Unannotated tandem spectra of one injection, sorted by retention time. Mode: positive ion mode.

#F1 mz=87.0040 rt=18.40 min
72.9370(100), 87.0039(50), 69.0699(15), 70.0650(5), 55.9346(4), 72.0443(3), 59.0496(3)

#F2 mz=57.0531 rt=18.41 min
57.0531(100), 53.0025(1)

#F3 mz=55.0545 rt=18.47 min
55.0545(100), 53.0389(39), 53.0025(19), 51.0233(2)

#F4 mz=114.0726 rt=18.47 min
72.9371(100), 90.9476(38), 108.9581(6)

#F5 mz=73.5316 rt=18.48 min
55.0545(100), 56.0579(7), 59.5213(7), 71.0291(4), 53.0389(3), 68.5265(3)

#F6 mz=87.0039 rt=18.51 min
72.9371(100), 87.0040(44), 69.0699(18), 55.9346(6), 69.0335(3), 72.0442(2), 71.9293(2), 82.8936(2), 74.9977(2), 63.9164(2)

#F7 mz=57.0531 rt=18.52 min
57.0531(100), 53.0025(1)

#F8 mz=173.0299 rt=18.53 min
150.0140(100), 149.9402(93), 122.0193(31), 131.9297(31), 149.9789(21), 148.9770(20), 132.0034(15), 90.9029(14), 167.9510(9), 113.9636(9), 125.9611(9), 99.0031(6), 107.9504(6), 149.9603(4), 130.9667(4), 131.9667(4), 131.9753(4), 126.9617(3), 114.0909(3), 89.9395(3), 90.9481(2)

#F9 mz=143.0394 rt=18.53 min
120.0235(100), 97.0075(22), 114.9656(8), 132.9769(5), 90.9477(5), 125.0233(5), 72.9370(5), 118.9674(5), 113.9634(4), 102.0126(4), 119.9680(4), 73.9376(3), 91.9480(3), 117.9659(3), 56.9424(3), 119.9504(3), 131.9741(3), 78.9970(2), 102.0218(2), 69.0336(2)

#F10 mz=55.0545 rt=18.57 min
55.0545(100), 53.0389(37), 53.0025(18), 51.0233(2)

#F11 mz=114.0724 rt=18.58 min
72.9371(100), 90.9476(42), 108.9582(7)

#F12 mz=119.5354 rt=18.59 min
97.0076(100), 78.9305(38), 91.0540(37), 96.9410(28), 59.9305(17), 78.9969(17), 114.9522(9), 102.0130(7), 60.9867(6), 61.9279(5), 114.9705(5), 60.0767(4), 95.9439(4), 102.0908(4), 76.9330(4)

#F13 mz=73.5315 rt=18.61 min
55.0545(100), 56.0578(5), 59.5212(5), 71.0291(5), 53.0389(3), 68.5264(3), 61.0108(2)

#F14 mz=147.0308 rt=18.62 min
124.0149(100), 128.9507(70), 123.9644(40), 142.0256(18), 55.9347(16), 88.9684(12), 122.0194(5), 64.9274(5), 147.0315(5), 70.9578(4), 105.9545(3), 97.0076(3)

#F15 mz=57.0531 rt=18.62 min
57.0531(100), 53.0025(2)

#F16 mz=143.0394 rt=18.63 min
120.0235(100), 97.0076(17), 114.9650(7), 132.9759(5), 72.9371(5), 90.9476(5), 125.0232(4), 73.9375(4), 78.9969(4), 118.9671(4), 56.9425(4), 117.9660(3), 102.0126(3), 119.9678(3), 113.9636(3), 119.9509(3), 102.0215(3), 55.9347(3), 131.9739(3), 91.9478(3), 57.9428(2), 83.9295(2), 69.0336(2)

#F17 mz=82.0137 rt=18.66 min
71.0291(100), 56.9650(74), 80.0342(45), 58.9980(14), 77.0083(14), 53.0025(6), 62.0239(3), 67.0419(3), 54.0422(2)

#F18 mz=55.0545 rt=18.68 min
55.0545(100), 53.0389(35), 53.0025(17), 51.0232(1), 52.2054(1)

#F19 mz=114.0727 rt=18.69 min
72.9371(100), 90.9476(44), 108.9581(7), 91.0572(3)

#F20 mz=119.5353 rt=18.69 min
97.0075(100), 91.0540(33), 78.9305(32), 96.9409(21), 59.9305(12), 78.9969(12), 102.0128(9), 60.9866(6), 114.9518(4), 68.9521(4), 77.9335(4), 95.9438(4), 76.9329(4), 59.0320(4), 60.9577(4), 102.0220(3), 73.0628(3), 52.0214(3)

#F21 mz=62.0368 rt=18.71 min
62.0368(100), 59.5213(18), 58.9981(5)

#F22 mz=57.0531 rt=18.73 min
57.0531(100), 53.0026(2)

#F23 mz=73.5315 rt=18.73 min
55.0545(100), 56.0579(8), 59.5214(4), 68.5265(3), 71.0291(3), 53.0389(2)

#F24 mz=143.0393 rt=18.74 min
120.0235(100), 97.0075(18), 114.9663(9), 90.9476(8), 72.9371(7), 132.9772(6), 117.9662(6), 125.0230(6), 73.9375(5), 56.9424(5), 113.9636(4), 102.0217(4), 91.9481(4), 131.9745(3), 55.9346(3), 78.9970(3), 118.9673(3), 102.0127(3), 57.9428(3), 119.9506(3), 116.9659(2), 97.0283(2), 69.0334(2), 140.9822(2)

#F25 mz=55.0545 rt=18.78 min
55.0545(100), 53.0389(39), 53.0025(16), 51.0232(2)

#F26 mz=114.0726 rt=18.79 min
72.9371(100), 90.9476(46), 108.9582(8), 91.0572(3)

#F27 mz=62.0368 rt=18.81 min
62.0369(100), 59.5213(16)

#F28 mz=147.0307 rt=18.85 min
128.9506(100), 124.0148(73), 123.9644(30), 55.9346(21), 88.9684(18), 142.0254(12), 70.9578(6), 64.9274(5), 105.9548(4), 128.9707(4), 147.0317(3), 122.0194(3), 106.9787(3), 90.9474(2), 91.0541(2), 87.9446(2)

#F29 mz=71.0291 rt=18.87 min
59.5213(100), 71.0292(67), 68.5264(50), 55.9346(20), 58.9980(16), 69.0271(10), 60.0217(10), 56.9650(9), 50.5160(8), 51.3614(5), 64.7436(5), 57.5352(5), 61.4221(5), 57.3304(4)

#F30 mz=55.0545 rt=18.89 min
55.0545(100), 53.0389(39), 53.0025(17), 51.0234(1)

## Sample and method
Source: Homo sapiens
Run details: method: LC-MS/MS positive, data-dependent MS2 setting IE2; material: breast milk
Project: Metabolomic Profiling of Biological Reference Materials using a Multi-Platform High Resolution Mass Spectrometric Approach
